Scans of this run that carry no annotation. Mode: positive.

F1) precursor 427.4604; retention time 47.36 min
mass_to_charge = 129.125 i = 168, mass_to_charge = 135.123 i = 53, mass_to_charge = 145.187 i = 102, mass_to_charge = 149.140 i = 45, mass_to_charge = 185.195 i = 186, mass_to_charge = 203.206 i = 354, mass_to_charge = 203.963 i = 85, mass_to_charge = 217.266 i = 356, mass_to_charge = 231.120 i = 55, mass_to_charge = 259.301 i = 330, mass_to_charge = 269.226 i = 999, mass_to_charge = 287.236 i = 477, mass_to_charge = 297.371 i = 61, mass_to_charge = 310.201 i = 67, mass_to_charge = 315.250 i = 267, mass_to_charge = 324.815 i = 60, mass_to_charge = 408.248 i = 47, mass_to_charge = 410.484 i = 349, mass_to_charge = 413.509 i = 42

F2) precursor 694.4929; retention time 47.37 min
mass_to_charge = 97.065 i = 20, mass_to_charge = 109.101 i = 33, mass_to_charge = 123.117 i = 29, mass_to_charge = 125.000 i = 42, mass_to_charge = 184.073 i = 999, mass_to_charge = 185.077 i = 34, mass_to_charge = 191.141 i = 22, mass_to_charge = 227.199 i = 31, mass_to_charge = 495.266 i = 276, mass_to_charge = 551.329 i = 171, mass_to_charge = 607.387 i = 21, mass_to_charge = 658.621 i = 39

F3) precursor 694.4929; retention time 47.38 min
mass_to_charge = 184.099 i = 181, mass_to_charge = 324.363 i = 33, mass_to_charge = 582.565 i = 78, mass_to_charge = 589.837 i = 33, mass_to_charge = 607.570 i = 999, mass_to_charge = 617.580 i = 36, mass_to_charge = 618.768 i = 46, mass_to_charge = 631.815 i = 58, mass_to_charge = 633.798 i = 47, mass_to_charge = 634.617 i = 92, mass_to_charge = 635.763 i = 64, mass_to_charge = 636.692 i = 76, mass_to_charge = 637.713 i = 182, mass_to_charge = 638.662 i = 128, mass_to_charge = 647.988 i = 30, mass_to_charge = 648.848 i = 43, mass_to_charge = 649.784 i = 35, mass_to_charge = 658.964 i = 57, mass_to_charge = 662.737 i = 31, mass_to_charge = 675.781 i = 155, mass_to_charge = 676.693 i = 367, mass_to_charge = 677.651 i = 66

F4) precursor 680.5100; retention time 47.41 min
mass_to_charge = 184.073 i = 999, mass_to_charge = 185.077 i = 287, mass_to_charge = 186.077 i = 135

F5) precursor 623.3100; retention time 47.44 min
mass_to_charge = 322.171 i = 271, mass_to_charge = 323.169 i = 23, mass_to_charge = 549.723 i = 27, mass_to_charge = 563.690 i = 24, mass_to_charge = 566.515 i = 21, mass_to_charge = 567.534 i = 168, mass_to_charge = 591.764 i = 20, mass_to_charge = 604.940 i = 152, mass_to_charge = 606.310 i = 999, mass_to_charge = 607.083 i = 27

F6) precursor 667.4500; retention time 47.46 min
mass_to_charge = 109.101 i = 37, mass_to_charge = 147.116 i = 69, mass_to_charge = 242.760 i = 26, mass_to_charge = 311.294 i = 32, mass_to_charge = 321.052 i = 317, mass_to_charge = 331.071 i = 61, mass_to_charge = 377.114 i = 283, mass_to_charge = 387.134 i = 60, mass_to_charge = 420.398 i = 59, mass_to_charge = 425.117 i = 67, mass_to_charge = 453.146 i = 250, mass_to_charge = 456.695 i = 30, mass_to_charge = 477.429 i = 54, mass_to_charge = 481.177 i = 350, mass_to_charge = 496.270 i = 51, mass_to_charge = 509.209 i = 999, mass_to_charge = 534.465 i = 42, mass_to_charge = 535.465 i = 68, mass_to_charge = 537.240 i = 280, mass_to_charge = 565.270 i = 714, mass_to_charge = 593.302 i = 121, mass_to_charge = 621.335 i = 730

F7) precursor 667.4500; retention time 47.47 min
mass_to_charge = 535.710 i = 25, mass_to_charge = 555.482 i = 30, mass_to_charge = 565.483 i = 67, mass_to_charge = 593.703 i = 33, mass_to_charge = 606.941 i = 21, mass_to_charge = 607.758 i = 86, mass_to_charge = 608.701 i = 39, mass_to_charge = 609.708 i = 48, mass_to_charge = 611.488 i = 666, mass_to_charge = 612.561 i = 24, mass_to_charge = 621.561 i = 999, mass_to_charge = 622.486 i = 40, mass_to_charge = 648.857 i = 61, mass_to_charge = 649.730 i = 96, mass_to_charge = 650.718 i = 21

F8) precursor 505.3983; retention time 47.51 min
mass_to_charge = 137.145 i = 41, mass_to_charge = 223.892 i = 29, mass_to_charge = 295.728 i = 22, mass_to_charge = 377.693 i = 34, mass_to_charge = 392.768 i = 22, mass_to_charge = 407.467 i = 33, mass_to_charge = 419.440 i = 21, mass_to_charge = 428.369 i = 22, mass_to_charge = 431.690 i = 50, mass_to_charge = 447.661 i = 77, mass_to_charge = 459.745 i = 53, mass_to_charge = 460.924 i = 56, mass_to_charge = 463.923 i = 26, mass_to_charge = 469.678 i = 68, mass_to_charge = 475.676 i = 32, mass_to_charge = 487.051 i = 54, mass_to_charge = 487.676 i = 999, mass_to_charge = 497.099 i = 26

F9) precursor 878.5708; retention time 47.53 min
mass_to_charge = 287.149 i = 999, mass_to_charge = 461.363 i = 110, mass_to_charge = 485.420 i = 105, mass_to_charge = 597.532 i = 111, mass_to_charge = 599.618 i = 121, mass_to_charge = 623.529 i = 98, mass_to_charge = 693.791 i = 127, mass_to_charge = 723.778 i = 118, mass_to_charge = 766.057 i = 100, mass_to_charge = 766.939 i = 146, mass_to_charge = 793.823 i = 214, mass_to_charge = 801.934 i = 132, mass_to_charge = 804.866 i = 101, mass_to_charge = 819.009 i = 297, mass_to_charge = 819.906 i = 120, mass_to_charge = 820.926 i = 250, mass_to_charge = 842.875 i = 147, mass_to_charge = 844.869 i = 130, mass_to_charge = 846.898 i = 166, mass_to_charge = 860.082 i = 193, mass_to_charge = 860.942 i = 732, mass_to_charge = 861.854 i = 406

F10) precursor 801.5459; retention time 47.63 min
mass_to_charge = 184.084 i = 326, mass_to_charge = 185.069 i = 63, mass_to_charge = 219.252 i = 176, mass_to_charge = 301.260 i = 68, mass_to_charge = 501.572 i = 170, mass_to_charge = 518.591 i = 57, mass_to_charge = 539.652 i = 68, mass_to_charge = 575.759 i = 75, mass_to_charge = 617.686 i = 155, mass_to_charge = 690.839 i = 171, mass_to_charge = 704.913 i = 65, mass_to_charge = 715.450 i = 68, mass_to_charge = 725.726 i = 108, mass_to_charge = 728.944 i = 65, mass_to_charge = 742.799 i = 100, mass_to_charge = 743.745 i = 157, mass_to_charge = 744.865 i = 56, mass_to_charge = 766.707 i = 76, mass_to_charge = 768.785 i = 141, mass_to_charge = 770.915 i = 83, mass_to_charge = 784.746 i = 999, mass_to_charge = 785.792 i = 165

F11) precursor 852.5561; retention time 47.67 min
mass_to_charge = 184.202 i = 181, mass_to_charge = 310.386 i = 97, mass_to_charge = 470.102 i = 130, mass_to_charge = 575.706 i = 269, mass_to_charge = 667.878 i = 96, mass_to_charge = 722.891 i = 134, mass_to_charge = 729.142 i = 121, mass_to_charge = 740.834 i = 429, mass_to_charge = 751.885 i = 118, mass_to_charge = 767.223 i = 100, mass_to_charge = 771.012 i = 124, mass_to_charge = 778.796 i = 115, mass_to_charge = 792.825 i = 205, mass_to_charge = 793.727 i = 259, mass_to_charge = 794.777 i = 117, mass_to_charge = 808.998 i = 108, mass_to_charge = 817.041 i = 126, mass_to_charge = 818.883 i = 160, mass_to_charge = 834.099 i = 193, mass_to_charge = 834.922 i = 999, mass_to_charge = 835.810 i = 269, mass_to_charge = 843.686 i = 161

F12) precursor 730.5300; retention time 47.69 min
mass_to_charge = 184.088 i = 999, mass_to_charge = 185.052 i = 212, mass_to_charge = 186.079 i = 34, mass_to_charge = 711.802 i = 21, mass_to_charge = 712.845 i = 29

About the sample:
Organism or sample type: Homo sapiens
Mass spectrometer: LTQ Orbitrap Velos
Preparation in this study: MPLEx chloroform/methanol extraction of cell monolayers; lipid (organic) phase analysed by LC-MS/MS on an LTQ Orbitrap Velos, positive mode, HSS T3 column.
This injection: method: lipidomics LC-MS/MS positive mode, HSS T3 column, LTQ Orbitrap Velos; time: 12 h; treatment: icMERS-CoV infection; material: primary human airway epithelial cells
Title: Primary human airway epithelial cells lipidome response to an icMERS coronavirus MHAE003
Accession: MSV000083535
